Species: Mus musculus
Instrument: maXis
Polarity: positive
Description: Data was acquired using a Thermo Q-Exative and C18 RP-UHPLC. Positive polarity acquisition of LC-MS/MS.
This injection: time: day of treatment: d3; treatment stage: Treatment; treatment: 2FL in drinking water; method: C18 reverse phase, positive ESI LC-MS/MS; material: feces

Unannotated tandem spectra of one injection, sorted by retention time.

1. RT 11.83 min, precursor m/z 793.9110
793.9057,100; 745.2150,42; 745.5425,28; 744.8710,27; 745.8776,22;
535.3709,8; 750.2870,7; 729.5154,7; 534.3549,7; 599.0317,7;
746.0930,7; 380.7585,6; 525.8641,6; 627.9442,6; 746.0115,6;
769.8958,6; 257.8421,6; 452.2837,6; 467.3331,6; 469.1510,6;
707.7352,6; 351.7203,6

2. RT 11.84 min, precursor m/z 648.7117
648.7106,100; 117.0951,16; 374.2578,16; 347.2494,14; 373.2493,14;
83.0897,13; 591.3879,12; 431.2982,12; 503.3436,11; 361.2190,11;
450.9740,11; 481.3246,11; 605.0901,10; 645.4860,10; 362.2448,10;
605.7505,10; 175.1384,10; 400.2744,10; 438.3018,10; 449.8264,10;
186.1347,10; 263.1911,10

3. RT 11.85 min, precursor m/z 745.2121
745.2124,100; 409.2874,2; 496.3507,2; 525.3736,2; 554.3950,2;
467.3265,2; 438.3090,2; 409.7870,2; 447.3155,2; 737.5384,2;
505.3602,2; 380.2656,2; 738.5403,2; 679.4919,1; 389.2685,1;
157.1111,1; 186.1332,1; 525.8681,1; 467.8332,1; 506.3613,1;
612.9329,1; 448.3161,1

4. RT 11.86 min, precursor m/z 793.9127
793.9102,100; 745.5419,40; 745.2093,29; 745.8773,25; 744.8717,22;
746.2161,16; 117.0967,7; 303.1922,7; 518.8711,6; 175.1388,6;
511.3583,6; 583.9158,5; 554.3870,5; 489.3513,5; 563.3973,5;
331.2208,5; 496.8494,5; 569.4100,5; 115.0840,5; 671.4981,5;
386.2604,5; 453.3084,5

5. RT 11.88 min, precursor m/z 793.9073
793.9092,100; 745.5433,32; 745.2106,24; 744.8715,16; 745.8818,8;
746.2231,7; 395.7794,5; 419.2757,4; 746.5481,4; 285.1801,4;
725.8912,4; 740.4033,4; 115.0818,4; 564.3890,4; 90.9830,3;
467.3360,3; 685.9893,3; 511.3533,3; 721.0573,3; 497.3633,3;
313.2153,3; 364.2383,3

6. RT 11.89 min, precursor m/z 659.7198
659.7184,100; 338.2111,13; 380.2568,13; 438.3094,12; 373.2514,11;
628.4494,10; 184.9851,9; 512.3492,8; 255.0699,8; 432.2801,8;
205.1549,8; 643.4275,8; 201.1342,8; 352.2169,7; 488.6762,7;
570.9017,7; 313.2258,7; 460.3134,7; 616.3909,7; 655.9638,7;
656.1318,7; 437.3250,7

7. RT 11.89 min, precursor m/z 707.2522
707.2530,100; 468.3174,22; 671.2329,18; 490.3344,17; 575.1037,17;
692.7383,17; 705.5172,15; 163.0059,15; 90.9811,14; 343.2458,14;
356.7121,14; 389.2471,14; 592.4094,14; 704.5090,13; 490.0219,13;
509.6884,13; 537.7064,13; 381.2523,12; 479.3081,12; 291.2245,12;
425.9546,12; 628.9514,12

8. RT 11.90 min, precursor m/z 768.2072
745.2065,100; 745.5468,62; 744.8745,61; 745.8868,28; 746.5528,15;
745.4636,13; 764.5549,13; 764.8917,10; 765.8864,9; 764.2063,8;
764.7755,8; 766.5345,8; 729.2534,8; 745.6379,8; 157.1291,8;
400.7922,8; 745.1116,8; 305.1163,7; 661.4437,7; 749.8264,7;
226.9583,7; 431.1772,7

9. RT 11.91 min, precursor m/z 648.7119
648.7093,100; 642.8411,14; 383.2605,14; 547.3784,13; 504.8518,11;
584.4160,11; 634.4160,11; 119.0998,10; 410.7747,10; 445.1412,10;
409.8485,10; 410.2793,10; 371.2491,9; 375.2350,9; 399.1453,9;
517.3527,9; 564.3687,9; 209.7961,9; 351.2355,9; 233.0820,9;
381.2510,9; 409.2852,9

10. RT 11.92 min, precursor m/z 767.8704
745.2106,100; 745.5438,71; 744.8721,57; 745.8740,51; 764.5538,46;
764.8876,30; 746.2042,25; 764.2107,24; 765.5528,17; 746.5363,16;
745.4376,16; 766.2789,15; 765.7998,15; 765.2266,13; 745.7166,10;
745.9558,10; 519.3104,10; 755.2757,10; 718.2557,10; 158.9676,9;
526.3790,9; 612.4619,9

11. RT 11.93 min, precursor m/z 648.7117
648.7078,100; 562.3907,12; 409.2806,10; 321.2125,8; 377.2381,8;
431.2977,8; 468.3192,8; 394.2616,8; 206.9949,8; 519.8760,7;
290.1760,7; 311.2118,7; 418.2945,7; 117.0992,7; 586.7401,7;
645.4589,7; 342.9315,7; 476.3165,7; 376.2518,6; 576.9046,6;
577.8938,6; 315.7136,6

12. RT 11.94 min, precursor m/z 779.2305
779.2327,100; 99.0855,13; 759.5491,10; 433.3041,10; 759.8746,8;
489.3315,7; 327.2334,7; 409.2806,7; 735.1733,7; 361.1135,7;
757.7954,7; 223.8243,7; 707.0144,7; 740.5357,7; 745.5251,7;
776.5515,7; 247.8496,6; 281.8583,6; 278.2188,6; 760.0518,6;
649.4500,6; 729.5029,6

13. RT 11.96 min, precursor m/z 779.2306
779.2289,100; 496.3445,6; 431.2905,6; 496.8598,4; 373.2401,4;
409.2864,4; 438.8104,4; 546.3726,4; 117.0954,4; 233.1798,4;
576.9166,4; 299.2123,4; 389.2652,3; 459.3079,3; 433.2876,3;
409.7880,3; 555.9168,3; 460.3208,3; 360.2559,3; 738.5289,3;
583.4233,3; 759.8676,3

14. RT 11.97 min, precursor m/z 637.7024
637.7074,100; 634.4493,25; 467.3210,21; 163.0081,19; 533.8841,17;
403.2694,17; 496.8066,17; 90.9806,16; 322.7102,15; 358.2442,15;
474.9888,15; 158.9652,15; 446.8066,15; 575.4153,15; 583.4100,14;
347.2336,14; 438.3058,13; 424.2185,13; 525.8895,13; 231.0613,13;
395.2533,13; 186.1286,13

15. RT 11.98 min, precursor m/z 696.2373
696.2451,100; 555.3905,19; 659.9731,17; 255.1649,13; 402.7708,13;
464.9860,11; 693.4900,10; 453.3140,10; 648.1325,10; 692.4782,10;
479.6707,10; 424.7758,9; 504.8548,9; 398.2747,9; 681.9822,9;
519.3587,9; 526.3638,9; 447.3045,9; 133.0956,9; 221.0101,9;
315.6848,9; 445.3192,9

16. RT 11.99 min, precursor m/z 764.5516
764.5517,100; 744.8648,18; 745.2104,16; 525.3601,11; 745.5415,10;
745.8635,9; 621.4327,7; 447.3079,7; 563.3760,6; 380.2556,6;
554.8934,6; 496.3529,6; 467.3264,6; 545.8918,5; 746.1819,5;
186.1314,5; 377.2491,5; 738.5343,5; 244.1720,5; 117.1009,5;
723.1073,5; 729.2574,5

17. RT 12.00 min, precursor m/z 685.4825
685.4813,100; 664.4675,18; 613.9197,16; 648.4792,16; 548.4052,15;
343.2313,14; 649.2286,14; 438.2976,13; 497.3365,12; 151.0914,12;
683.1489,11; 682.0054,11; 447.5448,11; 163.0027,11; 460.3275,11;
555.3787,11; 424.2871,11; 345.8182,10; 383.1800,10; 665.9547,10;
403.7846,10; 584.0144,10

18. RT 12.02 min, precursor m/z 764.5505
764.5491,100; 745.2078,27; 744.8645,12; 351.2335,9; 745.5270,9;
409.2741,8; 746.2076,8; 389.2627,8; 400.2732,7; 438.8024,6;
226.9594,6; 354.9996,6; 525.3560,6; 563.3912,5; 583.9315,5;
554.3904,5; 447.3096,5; 186.1383,5; 467.8167,5; 448.3306,5;
505.3677,5; 680.7430,5

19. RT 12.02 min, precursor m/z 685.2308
685.2316,100; 681.7224,15; 655.7170,15; 453.8043,15; 591.4102,13;
302.2270,13; 373.2433,13; 570.4107,12; 173.1063,12; 342.8994,12;
481.0931,11; 513.0141,11; 361.9083,10; 557.4003,10; 199.0931,10;
260.0694,10; 487.3444,10; 537.3469,10; 680.9712,10; 662.1470,9;
144.0876,9; 598.4566,9

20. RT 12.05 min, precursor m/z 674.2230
674.2254,100; 671.4934,26; 458.8230,21; 637.5550,19; 424.2778,19;
666.0726,19; 455.3208,17; 648.4553,17; 190.9061,17; 545.3624,17;
409.2743,17; 416.9556,17; 470.3106,17; 511.3467,17; 373.2500,16;
590.9143,16; 670.7161,16; 366.2409,16; 371.0159,16; 659.4653,16;
671.2222,16; 147.1055,16

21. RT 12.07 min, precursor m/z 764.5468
764.5470,100; 313.2063,6; 409.7848,5; 745.5215,4; 438.3022,4;
525.8596,4; 409.2783,4; 247.8320,4; 737.5245,3; 745.2142,3;
679.4880,3; 467.8211,3; 744.8553,3; 467.3253,3; 437.2870,3;
342.2301,3; 505.3470,3; 496.3405,3; 525.3718,3; 526.3773,3;
439.2927,2; 554.3842,2

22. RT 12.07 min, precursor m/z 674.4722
674.4705,100; 409.2743,34; 158.9700,31; 547.3857,28; 569.3929,27;
487.3249,26; 590.4036,25; 441.2892,25; 497.3512,23; 496.3574,23;
467.8159,23; 468.3182,22; 660.6923,22; 671.1063,21; 132.9933,21;
108.0880,21; 510.3544,21; 642.9387,20; 671.2289,20; 569.8958,20;
452.2944,20; 603.1614,19

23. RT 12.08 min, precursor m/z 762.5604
389.2626,100; 496.3413,73; 380.2560,72; 737.5295,66; 438.2978,60;
525.3665,60; 467.3195,58; 505.3512,55; 621.4398,46; 117.0949,44;
760.5400,44; 438.7928,41; 215.1455,41; 400.2745,38; 563.3920,38;
409.7794,36; 496.8883,36; 583.9093,36; 467.8213,35; 157.1080,35;
679.4948,35; 553.8741,33

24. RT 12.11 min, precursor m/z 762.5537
496.3416,100; 438.2985,92; 409.2722,90; 447.2961,89; 389.2592,88;
525.3596,85; 467.8233,74; 467.3206,71; 157.1054,67; 505.3428,66;
380.2563,65; 583.8947,62; 759.8807,62; 186.1272,61; 554.3804,59;
496.8328,52; 233.1782,46; 497.3490,45; 466.8105,44; 408.2634,44;
175.1390,42; 563.3967,42

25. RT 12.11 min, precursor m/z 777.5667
518.3528,100; 117.0943,88; 467.3103,81; 244.1658,73; 525.3599,68;
179.1194,66; 460.3046,65; 723.4953,62; 605.9191,61; 583.9013,56;
438.2932,55; 402.2653,54; 99.0817,53; 433.2778,52; 582.4058,51;
606.4135,46; 197.1155,45; 719.5155,42; 745.5347,42; 742.7094,42;
467.8266,40; 732.6288,39

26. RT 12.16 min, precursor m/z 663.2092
663.1999,100; 255.0586,22; 465.3047,22; 511.3496,22; 554.8914,19;
547.3728,18; 90.9811,16; 648.6741,14; 175.1192,13; 575.0820,13;
343.8834,13; 644.6955,13; 387.2507,13; 438.2933,12; 577.3918,12;
323.0123,12; 620.9199,12; 440.9652,12; 569.4130,12; 509.0141,12;
617.3802,11; 206.9913,11

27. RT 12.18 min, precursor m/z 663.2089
663.2085,100; 577.4023,21; 461.0989,20; 533.3617,17; 591.4008,17;
158.9626,16; 489.3168,15; 307.2423,15; 421.5016,15; 255.0572,15;
661.2000,14; 347.0539,14; 562.9001,14; 395.2596,14; 421.2731,13;
135.0825,13; 408.2569,13; 650.9498,13; 643.4647,13; 648.9630,13;
167.0640,12; 229.8204,12

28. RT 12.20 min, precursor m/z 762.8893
467.3214,100; 496.3390,99; 438.2971,78; 409.2758,66; 554.3796,54;
447.3048,51; 438.7966,48; 215.1471,41; 525.8615,38; 380.2555,37;
497.3417,37; 505.3439,36; 622.4362,34; 313.2025,33; 342.2296,32;
641.9561,31; 525.3655,30; 186.1243,29; 496.8425,29; 331.2069,28;
680.4797,28; 710.4950,28

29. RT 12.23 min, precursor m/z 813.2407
813.2414,100; 764.5416,53; 764.8812,20; 765.5242,19; 764.2070,18;
518.3655,12; 765.2191,11; 447.3036,11; 482.8207,8; 337.2282,8;
779.2747,8; 117.0939,7; 150.0941,7; 257.8433,7; 765.6433,7;
612.9491,7; 452.8200,7; 371.1261,7; 764.3329,7; 807.3777,7;
366.2359,6; 497.3347,6

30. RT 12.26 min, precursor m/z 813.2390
813.2430,100; 764.8676,64; 764.5417,49; 765.2001,26; 764.2089,21;
765.5359,12; 132.9901,12; 158.9689,11; 380.2631,10; 759.5168,10;
811.5391,9; 478.3314,8; 808.1390,8; 307.7088,8; 569.3934,8;
766.1991,8; 583.9201,8; 438.3009,8; 497.3298,7; 809.8900,7;
686.4631,7; 763.7853,7

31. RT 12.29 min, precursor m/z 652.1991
652.1981,100; 649.2390,13; 598.9157,13; 481.1696,13; 540.8648,13;
366.7225,13; 475.3786,12; 616.3411,12; 424.2840,12; 648.8135,12;
395.2773,12; 461.2977,12; 608.3423,12; 407.2637,11; 446.3107,11;
277.1761,11; 182.9734,11; 266.1799,11; 289.2158,11; 603.9422,11;
606.4266,11; 629.1254,11

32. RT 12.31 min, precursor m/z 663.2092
663.2076,100; 151.0866,11; 583.4110,10; 255.0607,9; 511.3404,8;
400.7705,8; 555.3929,8; 315.1951,8; 410.7679,8; 525.3631,8;
495.5174,7; 531.6944,7; 607.4158,7; 635.4391,7; 659.2615,7;
431.2892,6; 575.4902,6; 584.4189,6; 661.6781,6; 648.3632,6;
468.2924,6; 409.2740,6

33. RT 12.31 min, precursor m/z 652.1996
652.2015,100; 604.0792,21; 554.8849,21; 371.2378,18; 453.8040,18;
640.7521,17; 395.2695,16; 389.2635,15; 526.3446,15; 575.7907,15;
148.9949,15; 504.3138,15; 649.1843,14; 410.2664,14; 446.2856,14;
381.2464,13; 387.2516,13; 271.1721,13; 467.3034,13; 552.7095,13;
648.1758,13; 475.3139,13

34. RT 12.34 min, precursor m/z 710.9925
710.9923,100; 445.2878,83; 504.0116,70; 503.3201,64; 635.9420,59;
675.0372,56; 660.3918,55; 359.2282,52; 197.1212,50; 691.5046,50;
465.3214,49; 464.9955,48; 634.0884,48; 689.0759,48; 324.2209,47;
697.0886,46; 174.0736,45; 605.4184,45; 674.7124,45; 387.2487,44;
695.9553,44; 466.8064,44

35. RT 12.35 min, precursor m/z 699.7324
699.7336,100; 426.3023,16; 329.2485,15; 411.9280,14; 518.3613,14;
468.6508,14; 686.4899,14; 450.2897,14; 470.3351,14; 497.3303,14;
386.7714,14; 592.9240,14; 695.9868,14; 367.3292,13; 696.4484,13;
158.9685,13; 697.0046,13; 394.2752,13; 577.3914,13; 696.9626,13;
635.9169,13; 659.7380,13

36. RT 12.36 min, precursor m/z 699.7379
699.7377,100; 133.0845,23; 337.2216,22; 635.4418,17; 685.7164,17;
158.9696,16; 575.0541,16; 673.7942,16; 524.3557,15; 696.9864,15;
176.9807,15; 287.1677,15; 576.3852,15; 337.7255,15; 497.8501,15;
680.7890,15; 383.2538,14; 487.0331,14; 634.4500,14; 380.2590,14;
605.4262,14; 689.0718,14

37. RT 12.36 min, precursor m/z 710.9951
710.9960,100; 577.8893,19; 693.9598,15; 360.2205,15; 395.2544,14;
381.2288,13; 674.7223,13; 325.2030,13; 177.0203,12; 446.8421,12;
482.3150,12; 345.2171,12; 427.2025,12; 281.6936,12; 353.2030,12;
403.2436,12; 695.4951,12; 552.3661,11; 606.4147,11; 607.0121,11;
133.0949,11; 235.0234,11

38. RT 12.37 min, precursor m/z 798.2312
798.2315,100; 430.7889,14; 233.1794,14; 496.3298,11; 438.2950,11;
389.2589,9; 255.0641,9; 583.3988,9; 679.4722,8; 373.2478,8;
710.7399,8; 409.7627,8; 721.9881,8; 157.1282,8; 179.1197,8;
439.2891,8; 488.8247,8; 447.3114,8; 489.8411,8; 376.2804,7;
584.4119,7; 247.8394,7

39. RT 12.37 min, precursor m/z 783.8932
783.8897,100; 764.5447,20; 215.1474,16; 764.8861,14; 351.2243,14;
496.8437,14; 765.2007,14; 764.2135,13; 447.3073,11; 525.8576,11;
469.3276,9; 753.7499,9; 505.3456,9; 742.1422,9; 235.1554,8;
380.2562,8; 438.2918,8; 447.1490,8; 525.1162,8; 776.2381,8;
467.3189,8; 504.3205,8

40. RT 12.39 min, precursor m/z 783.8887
783.8947,100; 496.3392,14; 764.5366,13; 764.2049,13; 467.3131,12;
447.3148,11; 438.2957,10; 496.3790,9; 322.2096,8; 293.6906,8;
765.2136,8; 721.7378,8; 409.7989,8; 612.4153,8; 738.5297,8;
313.2129,7; 467.8047,7; 769.5239,7; 612.9340,7; 409.2693,7;
525.8869,7; 669.9507,7

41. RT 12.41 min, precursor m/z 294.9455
115.9660,100; 117.9629,69; 158.9673,39; 119.9576,26; 90.9781,19;
254.2861,17; 116.9730,15; 135.9734,12; 247.9893,12; 185.9804,11;
231.9590,11; 50.9419,11; 133.1049,11; 133.9795,10; 172.0913,10;
178.0887,9; 105.0685,9; 125.0940,9; 175.0351,9; 211.9515,9;
216.0998,9; 126.9679,9

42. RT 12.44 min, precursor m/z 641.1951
641.1880,100; 639.3748,30; 417.7656,22; 583.8981,22; 325.2179,22;
464.9771,22; 504.8451,22; 632.9357,21; 627.8346,21; 255.0612,20;
509.2321,20; 438.2938,20; 475.8295,20; 373.2405,20; 395.7597,19;
572.4229,19; 625.4359,19; 526.3445,18; 494.0227,18; 496.3357,18;
633.4160,18; 401.7222,18

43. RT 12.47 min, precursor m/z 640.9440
640.9384,100; 158.9646,27; 446.2911,27; 165.0983,26; 482.3211,20;
496.3406,20; 554.3790,19; 614.6395,19; 628.5918,17; 525.3460,16;
496.8433,16; 416.9329,15; 605.4135,15; 460.3073,15; 637.1688,15;
408.6891,15; 516.3492,15; 409.2583,14; 540.3562,14; 163.0049,14;
231.1353,14; 471.1100,14

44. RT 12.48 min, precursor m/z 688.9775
688.9777,100; 599.3292,17; 417.2699,17; 403.2452,15; 684.4526,15;
455.1823,14; 495.1455,14; 531.6849,14; 685.7015,14; 652.2014,14;
338.6927,14; 561.3611,13; 489.3209,13; 396.7766,13; 530.2420,13;
172.1115,12; 395.2549,12; 684.3954,12; 468.3077,12; 532.3544,12;
337.1469,12; 475.3178,11

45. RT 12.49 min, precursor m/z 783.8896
783.8893,100; 447.3000,5; 563.3885,4; 467.3136,4; 554.3890,4;
611.9274,4; 748.5110,4; 380.7734,4; 496.3321,3; 429.2926,3;
583.9066,3; 758.0267,3; 409.2750,3; 467.8250,3; 267.1801,3;
525.3658,3; 582.3834,3; 779.1680,3; 737.5123,3; 778.9913,3;
438.2899,3; 612.9528,3

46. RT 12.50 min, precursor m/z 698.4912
496.3457,100; 511.3342,94; 606.9299,83; 255.0612,73; 677.4521,69;
470.3126,68; 439.7876,65; 555.4005,63; 251.7155,61; 692.1204,61;
696.8196,61; 166.0911,60; 184.0616,60; 628.4331,60; 666.6733,60;
677.5071,60; 695.7397,60; 540.8630,59; 684.9685,59; 438.3108,58;
379.2426,57; 425.1981,57

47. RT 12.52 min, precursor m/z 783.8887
783.8889,100; 186.1251,8; 467.8148,6; 273.6983,6; 380.2490,6;
737.5223,6; 583.3992,5; 322.2115,5; 371.2564,5; 554.3842,5;
467.3200,5; 622.4304,5; 409.7656,5; 764.8613,5; 351.2326,5;
447.3061,4; 409.2660,4; 439.2997,4; 496.3380,4; 99.0829,4;
496.8353,4; 700.4764,4

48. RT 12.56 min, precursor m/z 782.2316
525.3557,100; 496.3418,97; 438.2927,78; 447.3071,73; 583.3981,69;
409.2728,66; 467.3125,66; 175.1372,50; 496.8415,47; 554.3871,47;
331.2188,46; 409.7782,46; 371.2476,46; 342.2251,45; 233.1773,45;
389.2563,43; 612.4058,43; 670.4723,43; 669.4494,43; 197.1150,42;
613.4326,41; 497.3397,40

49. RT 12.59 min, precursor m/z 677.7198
677.7213,100; 90.9841,19; 452.2994,19; 374.2405,18; 612.4542,17;
641.9520,17; 373.9114,17; 674.1046,17; 636.4276,16; 435.2885,16;
674.2825,16; 674.9434,16; 562.8893,16; 676.1628,16; 672.4678,15;
368.2513,15; 425.9571,15; 517.8510,15; 599.4081,15; 664.9918,15;
215.1585,15; 336.8738,15

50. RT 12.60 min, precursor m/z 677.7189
677.7144,100; 427.1581,25; 611.4319,23; 671.4623,21; 427.1826,18;
438.7976,17; 641.1936,16; 223.1515,15; 646.7457,15; 366.2401,15;
470.3004,15; 408.2563,14; 556.0668,14; 497.3393,13; 516.3531,13;
403.2547,13; 475.8220,13; 482.8273,13; 431.7870,12; 453.8078,12;
481.8120,12; 255.1613,12

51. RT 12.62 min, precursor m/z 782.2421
331.2135,100; 737.5270,96; 380.2504,92; 467.8208,87; 467.3143,80;
438.8016,80; 438.2981,69; 255.1560,65; 233.1752,63; 117.0907,62;
351.2279,62; 447.3109,61; 583.4061,61; 554.3757,60; 554.8810,60;
79.0661,59; 563.3918,58; 381.7561,54; 437.2806,51; 496.3398,51;
735.4241,49; 247.8337,48

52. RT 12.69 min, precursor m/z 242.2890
242.2899,100; 142.1613,91; 186.2274,56; 100.1139,26; 128.1510,16;
184.2085,16; 211.0666,12; 187.2345,12; 210.8912,11; 107.9706,11;
143.1642,10; 230.8730,10; 173.0599,9; 103.9830,9; 116.9915,9;
111.0504,9; 196.9703,9; 228.8949,9; 116.9743,8; 130.1627,8;
129.1484,8; 175.0324,8

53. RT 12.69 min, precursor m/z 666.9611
666.9637,100; 380.2542,29; 158.9686,22; 486.3432,22; 584.8983,22;
663.1682,22; 650.4566,21; 108.0893,21; 547.3564,20; 569.3840,20;
438.3093,19; 221.0331,19; 330.2225,19; 354.9790,19; 642.4502,19;
90.9784,19; 437.2985,19; 157.1205,18; 651.7755,18; 197.1154,18;
261.1062,18; 474.9679,18

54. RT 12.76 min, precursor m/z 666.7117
666.7181,100; 158.9678,30; 221.0064,13; 301.2186,13; 585.9103,12;
358.2336,10; 491.3361,10; 424.2928,9; 583.4184,9; 662.8095,9;
429.9462,9; 615.1877,9; 468.2939,9; 497.8130,8; 375.2349,8;
554.3705,8; 160.0922,8; 387.2560,8; 389.2717,8; 186.1416,8;
409.2635,8; 89.0590,8

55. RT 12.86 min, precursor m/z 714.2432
714.2423,100; 711.4476,25; 343.2325,20; 712.4394,19; 519.9611,15;
620.9239,14; 670.0815,14; 373.2348,14; 701.4826,13; 135.0913,13;
664.9606,12; 657.8082,12; 409.1721,12; 381.2546,12; 314.2009,11;
350.2303,11; 177.1239,11; 416.2924,11; 538.0166,11; 374.2419,11;
598.3765,11; 483.3049,11

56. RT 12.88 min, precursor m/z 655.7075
655.7025,100; 186.1306,15; 653.4407,15; 312.9406,14; 377.2631,14;
453.8056,14; 438.2947,13; 380.2536,13; 453.3145,13; 205.1046,11;
315.2095,11; 401.9259,11; 479.6529,11; 511.3612,11; 447.2735,11;
526.3679,11; 605.9165,11; 221.0063,11; 409.2887,11; 620.9304,11;
566.4225,11; 439.3083,10

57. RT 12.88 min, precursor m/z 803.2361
803.2349,100; 158.9673,36; 439.2959,22; 467.3128,21; 438.3047,19;
273.1852,15; 496.3413,14; 157.1179,14; 174.0786,14; 226.9523,14;
783.8920,14; 495.8321,14; 584.0157,13; 778.8019,13; 622.4323,12;
777.5652,12; 582.9401,12; 215.1438,12; 437.1568,12; 468.3118,12;
575.3953,12; 117.0990,11

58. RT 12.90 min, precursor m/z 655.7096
655.7074,100; 315.1971,48; 409.2823,46; 525.3669,46; 492.6563,42;
603.9110,40; 591.9285,37; 380.2592,37; 438.7977,36; 614.4061,36;
388.2503,33; 179.1198,33; 531.7106,33; 365.2411,32; 491.3310,32;
541.0340,32; 175.0353,31; 301.6787,31; 249.0647,31; 545.8820,31;
574.9020,31; 249.0396,30

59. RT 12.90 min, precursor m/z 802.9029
802.9058,100; 438.3027,15; 503.3390,15; 467.3155,15; 505.3527,14;
739.8425,13; 555.3793,12; 563.3892,12; 496.8394,11; 447.3007,11;
409.2702,10; 798.5178,10; 702.9920,10; 554.3916,10; 215.1669,10;
516.3683,10; 351.2322,9; 261.0460,9; 209.1308,9; 467.8244,9;
305.8817,9; 757.5372,9

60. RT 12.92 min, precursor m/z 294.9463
117.9625,100; 115.9672,54; 133.9812,16; 116.9698,13; 135.9746,11;
119.9604,10; 172.9925,10; 267.1390,10; 66.9293,9; 254.2901,9;
98.9653,8; 188.0157,8; 158.9677,8; 114.9581,8; 126.9756,8;
211.9483,8; 231.9564,8; 254.1767,7; 94.9449,7; 293.2107,7;
163.0037,7; 229.1251,7

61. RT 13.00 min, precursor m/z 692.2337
692.2274,100; 438.8022,54; 525.8734,47; 467.3233,46; 555.3986,43;
243.1580,42; 373.7554,41; 438.2971,40; 584.4242,38; 158.9881,36;
389.2594,36; 421.2803,36; 342.2235,35; 395.2599,35; 678.4783,35;
371.2307,35; 255.0694,33; 604.0972,33; 215.1010,33; 682.9026,33;
288.1940,33; 148.9812,31

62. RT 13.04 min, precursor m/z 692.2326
692.2351,100; 380.7478,27; 554.3866,19; 99.0831,18; 525.8684,17;
677.9601,16; 435.2841,15; 670.9490,15; 351.7289,15; 508.6830,15;
533.4220,15; 578.9175,15; 487.8540,15; 431.8171,14; 612.4247,14;
409.2736,14; 568.8973,14; 348.8936,14; 247.8270,13; 547.3676,13;
233.1873,13; 259.1608,13

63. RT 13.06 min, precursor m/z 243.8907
142.1622,100; 242.2887,52; 186.2234,39; 100.1165,39; 101.1227,22;
143.1644,19; 107.9698,13; 98.9672,12; 150.0677,12; 114.9580,12;
122.9423,12; 184.2118,12; 201.1134,12; 116.9940,11; 128.1454,11;
231.8958,11; 192.8853,10; 185.2141,10; 212.2443,10; 130.1583,10;
230.8797,10; 144.9444,10
